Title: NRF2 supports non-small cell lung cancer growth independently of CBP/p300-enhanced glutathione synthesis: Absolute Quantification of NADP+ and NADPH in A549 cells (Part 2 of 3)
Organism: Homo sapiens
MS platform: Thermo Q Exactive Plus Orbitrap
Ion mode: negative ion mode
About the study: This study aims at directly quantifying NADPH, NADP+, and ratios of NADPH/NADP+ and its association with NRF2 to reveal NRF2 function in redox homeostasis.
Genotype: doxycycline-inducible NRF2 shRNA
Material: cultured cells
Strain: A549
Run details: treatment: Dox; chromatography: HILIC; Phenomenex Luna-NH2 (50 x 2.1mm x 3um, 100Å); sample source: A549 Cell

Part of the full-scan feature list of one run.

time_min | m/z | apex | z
0.72 | 242.076 | 2.9e5 | -
0.72 | 453.287 | 2.8e5 | -
0.72 | 551.324 | 2.6e5 | -
0.72 | 554.371 | 2.5e5 | -
0.72 | 510.297 | 2.3e5 | -
0.72 | 489.287 | 2.1e5 | -
0.72 | 286.978 | 2.0e5 | -
0.72 | 565.339 | 1.8e5 | -
0.73 | 207.070 | 1.0e6 | -
0.73 | 525.308 | 4.6e5 | -
0.73 | 125.007 | 4.4e5 | -
0.73 | 494.302 | 4.1e5 | -
0.73 | 569.334 | 3.2e5 | -
0.73 | 176.000 | 3.0e5 | -
0.73 | 567.319 | 2.9e5 | -
0.73 | 164.000 | 2.3e5 | -
0.73 | 317.034 | 2.1e5 | -
0.73 | 599.382 | 2.0e5 | -
0.73 | 493.318 | 1.6e5 | -
0.73 | 445.297 | 1.4e5 | -
0.73 | 255.009 | 1.2e5 | -
0.73 | 156.054 | 1.1e5 | -
0.73 | 176.043 | 6.7e5 | -
0.73 | 435.276 | 6.5e5 | -
0.73 | 257.047 | 2.2e5 | -
0.73 | 635.359 | 1.6e5 | -
0.73 | 432.048 | 1.6e5 | -
0.73 | 259.112 | 1.6e5 | -
0.73 | 510.315 | 1.5e5 | -
0.73 | 251.032 | 1.4e5 | -
0.74 | 118.051 | 1.8e6 | -
0.74 | 186.039 | 1.8e6 | 1
0.74 | 193.054 | 1.1e6 | -
0.74 | 527.324 | 5.9e5 | -
0.74 | 299.098 | 5.4e5 | -
0.74 | 126.012 | 3.4e5 | -
0.74 | 278.043 | 3.0e5 | -
0.74 | 268.041 | 3.0e5 | -
0.74 | 390.255 | 2.8e5 | -
0.74 | 265.048 | 2.6e5 | -
0.74 | 246.003 | 2.1e5 | -
0.74 | 174.089 | 1.5e5 | -
0.74 | 301.011 | 1.5e5 | -
0.74 | 418.250 | 1.4e5 | -
0.74 | 541.303 | 1.4e5 | -
0.74 | 343.224 | 1.3e5 | -
0.74 | 223.038 | 1.3e5 | -
0.74 | 607.000 | 1.2e5 | -
0.74 | 191.995 | 1.1e6 | -
0.74 | 553.340 | 5.3e5 | -
0.74 | 119.017 | 4.1e5 | -
0.74 | 174.060 | 4.0e5 | -
0.74 | 214.049 | 3.6e5 | -
0.74 | 495.298 | 3.5e5 | -
0.74 | 477.287 | 3.2e5 | -
0.74 | 483.298 | 3.1e5 | -
0.74 | 471.297 | 2.6e5 | -
0.74 | 454.271 | 2.0e5 | -
0.74 | 537.309 | 2.0e5 | -
0.74 | 322.113 | 1.9e5 | -
0.74 | 432.265 | 1.6e5 | -
0.74 | 420.284 | 1.6e5 | -
0.74 | 347.212 | 1.6e5 | -
0.74 | 468.304 | 1.4e5 | -
0.74 | 469.289 | 1.4e5 | -
0.74 | 202.013 | 1.1e5 | -
0.75 | 104.036 | 1.8e6 | -
0.75 | 285.101 | 1.4e6 | -
0.75 | 236.066 | 9.1e5 | -
0.75 | 555.318 | 2.5e5 | -
0.75 | 217.101 | 2.2e5 | -
0.75 | 211.064 | 2.1e5 | -
0.75 | 597.378 | 1.7e5 | -
0.75 | 496.282 | 1.7e5 | -
0.75 | 318.069 | 1.6e5 | -
0.75 | 336.079 | 1.5e5 | -
0.75 | 582.367 | 1.5e5 | -
0.75 | 321.131 | 1.5e5 | -
0.75 | 139.986 | 1.3e5 | -
0.75 | 202.054 | 1.3e5 | -
0.75 | 481.282 | 1.2e5 | -
0.75 | 199.034 | 5.8e5 | -
0.75 | 227.101 | 5.2e5 | -
0.75 | 229.023 | 4.2e5 | -
0.75 | 172.023 | 3.8e5 | -
0.75 | 357.134 | 3.1e5 | -
0.75 | 172.096 | 2.4e5 | -
0.75 | 93.046 | 2.3e5 | -
0.75 | 350.045 | 1.9e5 | -
0.75 | 514.311 | 1.7e5 | -
0.75 | 207.969 | 1.7e5 | -
0.75 | 431.281 | 1.5e5 | -
0.75 | 462.294 | 1.3e5 | -
0.75 | 581.335 | 1.3e5 | -
0.75 | 539.360 | 1.2e5 | -
0.75 | 553.304 | 1.2e5 | -
0.75 | 630.962 | 1.2e5 | -
0.75 | 383.015 | 1.1e5 | -
0.76 | 83.025 | 1.0e6 | -
0.76 | 145.098 | 9.0e5 | -
0.76 | 541.340 | 3.3e5 | -
0.76 | 222.050 | 2.9e5 | -
0.76 | 125.005 | 2.5e5 | -
0.76 | 253.075 | 1.8e5 | -
0.76 | 208.073 | 1.2e5 | -
0.76 | 95.025 | 1.2e5 | -
0.76 | 257.070 | 7.7e5 | -
0.76 | 683.268 | 2.6e5 | -
0.76 | 190.055 | 1.7e5 | -
0.76 | 554.342 | 1.4e5 | -
0.76 | 93.035 | 1.1e5 | -
0.76 | 213.055 | 1.1e5 | -
0.76 | 434.266 | 9.7e4 | -
0.77 | 141.035 | 3.6e5 | -
0.77 | 307.115 | 3.5e5 | -
0.77 | 172.095 | 3.0e5 | -
0.77 | 235.031 | 2.4e5 | -
0.77 | 153.029 | 2.2e5 | -
0.77 | 406.250 | 2.0e5 | -
0.77 | 155.060 | 1.2e5 | -
0.77 | 361.258 | 8.1e4 | -
0.77 | 448.261 | 9.4e4 | -
0.78 | 115.040 | 2.4e5 | -
0.78 | 297.103 | 1.7e5 | -
0.78 | 146.102 | 7.7e4 | -
0.78 | 113.036 | 4.9e5 | -
0.79 | 411.991 | 1.3e5 | -
0.79 | 404.959 | 9.4e4 | -
0.79 | 124.002 | 1.4e6 | -
0.79 | 114.020 | 3.4e5 | -
0.79 | 172.078 | 1.5e5 | -
0.79 | 371.039 | 1.0e5 | -
0.79 | 583.351 | 9.8e4 | -
0.80 | 494.948 | 1.4e5 | -
0.80 | 546.975 | 7.2e4 | -
0.80 | 650.983 | 1.4e5 | -
0.80 | 60.020 | 1.2e5 | -
0.80 | 568.980 | 1.2e5 | -
0.80 | 138.988 | 1.2e5 | -
0.80 | 279.990 | 1.1e5 | -
0.81 | 132.050 | 2.8e5 | -
0.81 | 156.998 | 1.6e5 | -
0.81 | 553.013 | 1.1e5 | -
0.81 | 289.036 | 9.9e4 | -
0.81 | 164.039 | 9.7e4 | -
0.81 | 172.098 | 1.4e5 | -
0.81 | 532.984 | 9.5e4 | -
0.81 | 174.989 | 8.9e4 | -
0.81 | 333.008 | 6.5e4 | -
0.82 | 305.082 | 2.9e5 | 1
0.82 | 200.129 | 9.5e4 | -
0.82 | 732.984 | 7.6e4 | -
0.82 | 548.958 | 1.3e5 | -
0.82 | 272.089 | 1.3e5 | -
0.82 | 748.958 | 8.8e4 | -
0.83 | 61.989 | 1.5e6 | -
0.83 | 172.081 | 3.8e5 | -
0.83 | 213.086 | 1.3e5 | -
0.83 | 538.999 | 1.1e5 | -
0.83 | 68.014 | 1.0e5 | -
0.83 | 241.146 | 8.6e4 | -
0.83 | 116.072 | 6.9e4 | -
0.83 | 136.992 | 6.3e4 | -
0.84 | 427.965 | 8.1e4 | -
0.84 | 95.025 | 7.7e4 | -
0.84 | 166.018 | 3.2e5 | -
0.84 | 397.987 | 9.5e4 | -
0.84 | 110.073 | 7.2e4 | -
0.85 | 211.009 | 1.0e5 | -
0.85 | 233.155 | 7.2e4 | -
0.85 | 444.992 | 6.9e4 | -
0.85 | 129.046 | 6.5e4 | -
0.86 | 214.145 | 1.0e5 | -
0.86 | 134.048 | 8.9e4 | -
0.86 | 141.073 | 7.7e4 | -
0.86 | 137.036 | 7.0e4 | -
0.86 | 140.009 | 6.6e4 | -
0.86 | 140.989 | 1.1e5 | -
0.86 | 183.014 | 6.2e4 | -
0.87 | 141.005 | 3.1e5 | -
0.87 | 60.020 | 7.4e4 | -
0.87 | 284.031 | 7.0e4 | -
0.87 | 84.951 | 6.9e4 | -
0.87 | 292.966 | 6.4e4 | -
0.87 | 301.002 | 6.2e4 | -
0.87 | 99.007 | 1.4e6 | -
0.87 | 235.182 | 4.4e5 | -
0.87 | 314.969 | 1.1e5 | -
0.87 | 329.988 | 9.9e4 | -
0.87 | 217.017 | 8.9e4 | -
0.87 | 591.973 | 6.0e4 | -
0.88 | 376.964 | 3.1e5 | -
0.88 | 218.964 | 2.6e5 | -
0.88 | 195.051 | 1.2e5 | -
0.88 | 502.948 | 1.0e5 | -
0.88 | 337.237 | 1.0e5 | -
0.88 | 383.014 | 9.5e4 | -
0.88 | 622.916 | 7.8e4 | -
0.88 | 516.952 | 6.4e4 | -
0.88 | 264.953 | 6.2e4 | -
0.88 | 152.003 | 2.6e5 | -
0.88 | 368.977 | 1.7e5 | -
0.88 | 131.062 | 1.6e5 | -
0.88 | 325.184 | 1.4e5 | -
0.88 | 241.146 | 9.0e4 | -
0.88 | 369.990 | 8.8e4 | -
0.88 | 358.946 | 7.5e4 | -
0.88 | 179.057 | 7.5e4 | -
0.89 | 172.081 | 4.4e5 | -
0.89 | 82.030 | 1.4e5 | -
0.89 | 354.016 | 1.0e5 | -
0.89 | 540.913 | 7.3e4 | -
0.89 | 502.977 | 6.3e4 | -
0.89 | 600.926 | 6.7e4 | -
0.90 | 311.169 | 1.8e5 | -
0.90 | 225.100 | 1.2e5 | -
0.90 | 412.946 | 1.2e5 | -
0.90 | 378.962 | 7.8e4 | -
0.90 | 344.958 | 5.7e5 | -
0.90 | 254.091 | 1.4e5 | -
0.90 | 466.954 | 1.4e5 | -
0.90 | 242.166 | 1.2e5 | -
0.90 | 482.928 | 9.6e4 | -
0.90 | 323.999 | 7.6e4 | -
0.91 | 157.054 | 9.4e4 | -
0.91 | 350.120 | 9.4e4 | -
0.91 | 296.959 | 6.1e4 | -
0.92 | 219.999 | 6.7e4 | -
0.92 | 294.961 | 3.3e5 | -
0.92 | 223.032 | 2.6e5 | -
0.92 | 82.954 | 2.3e5 | -
0.92 | 280.985 | 1.4e5 | -
0.92 | 269.121 | 7.4e4 | -
0.93 | 174.095 | 3.8e5 | -
0.93 | 216.995 | 2.5e5 | -
0.93 | 494.963 | 9.9e4 | -
0.93 | 314.970 | 9.1e4 | -
0.93 | 141.071 | 8.3e4 | -
0.93 | 141.000 | 2.7e5 | -
0.93 | 141.032 | 2.3e5 | -
0.93 | 412.958 | 1.1e5 | -
0.94 | 94.981 | 7.1e5 | -
0.94 | 268.117 | 4.8e5 | -
0.94 | 365.267 | 9.6e4 | -
0.94 | 126.998 | 9.2e4 | -
0.94 | 561.993 | 7.3e4 | -
0.94 | 201.026 | 9.0e5 | -
0.94 | 73.030 | 5.9e5 | -
0.94 | 208.096 | 5.0e5 | -
0.94 | 216.992 | 2.9e5 | -
0.94 | 235.084 | 1.7e5 | -
0.94 | 337.975 | 1.2e5 | -
0.94 | 256.966 | 1.0e5 | -
0.94 | 154.038 | 9.4e4 | -
0.94 | 434.948 | 8.9e4 | -
0.94 | 444.951 | 8.4e4 | -
0.94 | 284.091 | 7.6e4 | -
0.94 | 592.927 | 7.6e4 | -
0.94 | 227.139 | 6.7e4 | -
0.95 | 360.933 | 2.8e5 | -
0.95 | 442.936 | 2.3e5 | -
0.95 | 301.167 | 1.6e5 | -
0.95 | 222.000 | 8.0e4 | -
0.95 | 63.993 | 6.1e4 | -
0.95 | 215.138 | 6.3e5 | -
0.95 | 272.013 | 2.2e5 | -
0.95 | 584.952 | 1.4e5 | -
0.96 | 314.981 | 9.6e5 | -
0.96 | 172.096 | 4.8e5 | -
0.96 | 217.014 | 2.9e5 | -
0.96 | 121.030 | 2.6e5 | -
0.96 | 202.027 | 1.1e5 | -
0.96 | 486.975 | 1.1e5 | -
0.96 | 60.020 | 1.0e5 | -
0.96 | 510.923 | 9.4e4 | -
0.96 | 116.929 | 8.1e4 | -
0.96 | 318.922 | 7.7e4 | -
0.96 | 197.038 | 7.1e4 | -
0.96 | 339.200 | 7.1e4 | -
0.96 | 183.014 | 6.4e4 | -
0.96 | 172.081 | 5.1e5 | -
0.96 | 145.077 | 1.0e5 | -
0.96 | 474.941 | 9.8e4 | -
0.96 | 287.987 | 8.5e4 | -
0.96 | 211.059 | 7.6e4 | -
0.96 | 468.287 | 6.9e4 | -
0.97 | 214.145 | 1.2e5 | -
0.97 | 96.960 | 6.0e4 | -
0.97 | 177.023 | 1.1e5 | -
0.97 | 61.021 | 9.5e4 | -
0.97 | 201.117 | 8.4e4 | -
0.97 | 352.945 | 7.7e4 | -
0.98 | 99.007 | 1.5e6 | -
0.98 | 76.970 | 3.0e5 | -
0.98 | 156.985 | 2.3e5 | -
0.98 | 143.991 | 1.7e5 | -
0.98 | 217.017 | 9.9e4 | -
0.98 | 64.007 | 8.2e4 | -
0.98 | 527.324 | 7.1e4 | -
0.98 | 196.033 | 7.1e4 | -
0.98 | 316.978 | 8.9e4 | -
0.98 | 541.339 | 8.4e4 | -
0.98 | 137.967 | 6.6e4 | -
0.98 | 263.959 | 6.2e4 | -
0.99 | 196.984 | 4.3e5 | -
0.99 | 156.985 | 2.1e5 | -
0.99 | 108.007 | 1.9e5 | -
0.99 | 203.023 | 1.5e5 | -
0.99 | 117.002 | 7.3e4 | -
0.99 | 170.073 | 4.7e5 | -
0.99 | 117.056 | 2.6e5 | -
0.99 | 159.993 | 1.4e5 | -
0.99 | 138.988 | 1.2e5 | -
0.99 | 126.997 | 1.2e5 | -
0.99 | 277.036 | 7.9e4 | -
0.99 | 136.992 | 7.5e4 | -
0.99 | 315.112 | 6.8e4 | -
0.99 | 144.974 | 6.6e4 | -
0.99 | 272.090 | 6.4e4 | -
1.00 | 262.955 | 7.3e5 | -
1.00 | 172.082 | 5.0e5 | -
1.00 | 374.993 | 3.7e5 | -
1.00 | 268.182 | 2.7e5 | -
1.00 | 278.929 | 2.4e5 | -
1.00 | 198.104 | 2.3e5 | -
1.00 | 301.096 | 1.8e5 | -
1.00 | 384.951 | 1.7e5 | -
1.00 | 253.021 | 1.3e5 | -
1.00 | 224.120 | 1.2e5 | -
1.00 | 518.980 | 1.0e5 | -
1.00 | 60.020 | 9.4e4 | -
1.00 | 270.935 | 8.0e4 | -
1.00 | 400.925 | 7.9e4 | -
1.00 | 553.339 | 7.7e4 | -
1.00 | 494.302 | 7.5e4 | -
1.00 | 156.952 | 7.3e4 | -
1.00 | 286.105 | 7.0e4 | -
1.00 | 265.075 | 6.9e4 | -
1.00 | 264.953 | 6.7e4 | -
1.00 | 418.996 | 6.0e4 | -
1.00 | 125.098 | 6.7e5 | -
1.00 | 172.081 | 5.2e5 | -
1.00 | 136.937 | 5.2e5 | -
1.00 | 173.958 | 4.7e5 | -
1.00 | 156.945 | 4.6e5 | -
1.00 | 76.970 | 3.0e5 | -
1.00 | 228.151 | 2.1e5 | -
1.00 | 105.046 | 1.8e5 | -
1.00 | 253.075 | 9.9e4 | -
1.00 | 196.994 | 7.3e4 | -
1.00 | 211.065 | 7.2e4 | -
1.00 | 254.101 | 6.7e4 | -
1.01 | 186.104 | 1.5e6 | -
1.01 | 283.265 | 1.3e6 | 1
1.01 | 94.981 | 8.0e5 | -
1.01 | 96.977 | 6.0e5 | -
1.01 | 226.135 | 3.7e5 | -
1.01 | 87.009 | 3.5e5 | -
1.01 | 78.966 | 1.2e5 | -
1.01 | 315.983 | 1.2e5 | -
1.01 | 216.989 | 1.1e5 | -
1.01 | 249.977 | 8.3e4 | -
1.01 | 297.153 | 7.1e4 | -
1.01 | 215.133 | 7.0e4 | -
1.01 | 123.057 | 6.6e4 | -
1.01 | 141.023 | 1.4e6 | -
1.01 | 255.233 | 1.3e6 | 1
1.01 | 232.979 | 9.6e5 | -
1.01 | 155.947 | 6.4e5 | -
1.01 | 421.002 | 2.7e5 | -
1.01 | 262.990 | 2.4e5 | -
1.01 | 172.098 | 2.4e5 | -
1.01 | 302.948 | 1.9e5 | -
1.01 | 436.976 | 1.6e5 | -
1.01 | 233.979 | 1.4e5 | -
1.01 | 219.107 | 1.2e5 | -
1.01 | 330.943 | 1.1e5 | -
1.01 | 503.006 | 1.1e5 | -
1.01 | 385.009 | 1.1e5 | -
1.01 | 224.993 | 1.0e5 | -
1.01 | 285.047 | 8.0e4 | -
1.01 | 60.020 | 7.8e4 | -
1.01 | 169.087 | 7.5e4 | -
1.01 | 403.021 | 7.4e4 | -
1.01 | 376.985 | 7.0e4 | -
1.01 | 336.992 | 6.3e4 | -
1.01 | 290.099 | 6.0e4 | -
1.02 | 126.906 | 2.6e5 | -
1.02 | 303.006 | 1.8e5 | -
1.02 | 157.065 | 1.6e5 | -
1.02 | 318.979 | 1.3e5 | -
1.02 | 234.976 | 1.0e5 | -
1.02 | 400.982 | 8.7e4 | -
1.02 | 169.012 | 7.7e4 | -
1.02 | 194.940 | 7.3e4 | -
1.02 | 129.046 | 7.0e4 | -
1.02 | 90.972 | 6.7e4 | -
1.02 | 156.998 | 1.7e5 | -
1.02 | 223.032 | 1.3e5 | -
1.03 | 176.929 | 1.7e5 | -
